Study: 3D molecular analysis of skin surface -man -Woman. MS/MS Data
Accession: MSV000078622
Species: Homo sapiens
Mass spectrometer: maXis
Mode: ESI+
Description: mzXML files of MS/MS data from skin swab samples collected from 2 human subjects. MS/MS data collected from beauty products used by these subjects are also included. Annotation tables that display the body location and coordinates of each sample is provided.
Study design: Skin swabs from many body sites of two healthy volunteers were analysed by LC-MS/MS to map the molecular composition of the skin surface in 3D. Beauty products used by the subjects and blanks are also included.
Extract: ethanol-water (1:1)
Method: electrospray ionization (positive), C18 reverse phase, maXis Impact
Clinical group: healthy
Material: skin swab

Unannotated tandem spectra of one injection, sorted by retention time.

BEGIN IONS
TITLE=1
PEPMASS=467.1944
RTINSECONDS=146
467.190 999
378.050 162
356.114 180
289.082 173
287.151 176
285.163 187
279.126 162
241.135 162
171.990 148
129.098 159
END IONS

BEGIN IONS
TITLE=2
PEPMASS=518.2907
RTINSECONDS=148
515.268 999
457.170 556
455.259 556
435.238 690
429.229 937
296.056 649
277.043 587
275.095 536
243.166 546
227.096 536
END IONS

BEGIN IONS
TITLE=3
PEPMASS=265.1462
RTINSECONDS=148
249.110 999
242.078 331
231.124 260
205.154 260
205.021 313
189.040 290
171.098 307
115.055 331
111.046 296
107.078 284
END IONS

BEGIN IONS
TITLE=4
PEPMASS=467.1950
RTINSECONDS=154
467.188 999
465.449 104
419.658 81
407.232 72
334.277 87
323.068 71
299.018 67
247.095 69
229.158 69
189.100 74
END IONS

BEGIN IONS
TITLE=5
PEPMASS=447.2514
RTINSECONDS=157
447.248 327
445.657 312
416.196 279
416.141 284
355.093 270
316.149 658
298.139 999
288.162 369
265.151 289
245.182 568
END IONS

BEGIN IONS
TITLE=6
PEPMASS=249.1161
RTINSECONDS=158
249.113 999
231.142 285
231.097 285
191.109 290
191.067 300
180.076 290
168.146 266
158.073 310
157.089 364
88.042 266
END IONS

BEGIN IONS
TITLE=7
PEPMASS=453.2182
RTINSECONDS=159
451.218 999
404.906 658
396.232 505
391.158 472
248.092 626
209.086 505
183.985 626
181.049 516
138.132 450
129.107 461
END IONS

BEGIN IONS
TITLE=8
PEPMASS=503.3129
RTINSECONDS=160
501.286 496
500.221 436
496.009 449
466.278 402
265.166 456
222.137 496
221.140 570
177.109 516
167.033 375
133.085 999
END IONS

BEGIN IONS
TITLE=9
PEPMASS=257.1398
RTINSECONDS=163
257.137 999
199.106 188
197.081 210
157.121 168
157.062 157
136.033 191
134.141 195
121.104 180
120.014 184
116.077 168
END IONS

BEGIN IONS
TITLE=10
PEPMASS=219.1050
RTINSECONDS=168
219.102 999
217.107 965
201.092 320
194.030 333
189.095 877
175.107 313
130.120 360
119.085 313
115.058 306
101.007 326
END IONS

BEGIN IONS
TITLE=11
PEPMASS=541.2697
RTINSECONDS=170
541.263 999
538.793 70
331.154 107
297.176 66
237.122 76
219.100 122
189.087 79
181.049 203
152.045 75
105.049 75
END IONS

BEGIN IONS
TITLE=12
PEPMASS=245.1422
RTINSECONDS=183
228.235 187
227.126 702
224.075 187
217.083 176
207.100 314
197.080 198
189.111 307
171.101 999
125.098 692
118.922 265
END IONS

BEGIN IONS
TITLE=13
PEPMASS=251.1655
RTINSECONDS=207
249.146 999
215.184 835
204.087 670
198.127 658
177.095 611
163.043 588
146.039 623
120.064 741
98.989 599
93.062 670
END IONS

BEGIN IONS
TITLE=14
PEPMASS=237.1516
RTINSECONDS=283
200.126 773
191.122 773
184.993 600
183.171 999
177.007 759
172.951 693
163.079 666
123.116 600
95.087 626
81.951 919
END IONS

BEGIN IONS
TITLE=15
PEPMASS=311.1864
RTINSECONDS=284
275.200 862
229.074 741
222.927 711
216.886 862
183.133 726
155.105 711
143.111 999
127.001 787
125.100 711
121.062 953
END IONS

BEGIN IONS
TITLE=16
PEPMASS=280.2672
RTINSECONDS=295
280.265 999
278.213 176
278.179 370
263.228 142
247.249 139
239.038 136
171.054 130
130.999 139
121.034 148
107.074 133
END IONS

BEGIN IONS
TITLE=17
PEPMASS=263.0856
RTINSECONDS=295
261.128 541
234.086 869
230.094 514
229.138 476
219.093 999
218.078 448
209.161 504
205.078 570
204.075 551
180.084 869
END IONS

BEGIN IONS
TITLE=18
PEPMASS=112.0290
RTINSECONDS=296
112.026 999
103.029 462
91.004 331
88.964 62
END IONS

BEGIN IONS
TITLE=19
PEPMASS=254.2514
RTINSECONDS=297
224.227 950
212.003 999
208.123 518
170.077 567
164.924 456
163.072 900
133.085 616
131.088 505
130.997 530
117.091 666
END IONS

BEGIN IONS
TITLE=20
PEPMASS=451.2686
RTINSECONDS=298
451.268 999
449.284 561
449.239 337
446.297 331
444.944 298
381.700 303
362.194 365
231.079 314
155.103 348
133.087 303
END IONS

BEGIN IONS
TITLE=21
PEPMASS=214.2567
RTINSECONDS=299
214.254 999
208.833 89
199.117 139
194.086 148
183.088 77
169.085 127
169.030 130
163.104 109
156.076 115
89.065 121
END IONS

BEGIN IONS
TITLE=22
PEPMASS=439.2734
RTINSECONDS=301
353.322 777
335.009 777
289.126 936
289.094 856
244.133 777
218.149 840
149.020 809
135.080 793
116.066 761
108.999 999
END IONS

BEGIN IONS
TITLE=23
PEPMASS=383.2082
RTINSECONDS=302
383.203 999
365.235 156
336.672 141
326.174 187
325.154 141
291.197 132
279.034 141
236.219 135
199.122 159
136.084 129
END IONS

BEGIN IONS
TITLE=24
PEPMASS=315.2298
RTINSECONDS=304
315.226 999
305.672 117
257.149 109
253.141 153
221.030 153
212.934 98
203.138 98
143.099 119
134.979 96
95.088 96
END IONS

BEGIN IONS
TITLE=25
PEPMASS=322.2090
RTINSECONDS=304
290.254 85
265.192 92
243.993 109
225.098 94
161.002 102
156.106 89
142.036 94
140.037 999
139.983 89
99.043 89
END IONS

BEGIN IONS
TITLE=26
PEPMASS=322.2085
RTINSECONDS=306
322.211 362
320.233 456
243.173 427
231.046 376
229.018 348
197.025 340
177.087 348
140.038 999
137.833 376
119.074 384
END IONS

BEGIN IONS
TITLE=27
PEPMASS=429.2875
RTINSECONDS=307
427.250 862
410.299 698
397.200 739
333.903 698
275.271 671
268.140 671
258.152 999
214.117 685
132.104 698
119.100 725
END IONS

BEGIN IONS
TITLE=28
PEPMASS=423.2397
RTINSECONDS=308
421.251 785
421.216 939
407.298 999
403.231 654
387.010 606
281.146 642
182.101 595
175.141 606
162.056 654
123.103 654
END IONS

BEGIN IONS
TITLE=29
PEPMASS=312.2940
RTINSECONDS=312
296.169 701
279.231 719
273.093 999
259.202 947
239.045 701
221.031 771
203.187 701
198.236 982
169.056 982
115.037 754
END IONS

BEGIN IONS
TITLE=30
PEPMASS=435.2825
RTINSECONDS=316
435.278 999
433.254 742
387.738 534
387.092 534
327.969 574
315.085 544
230.897 564
109.101 534
105.075 613
102.066 534
END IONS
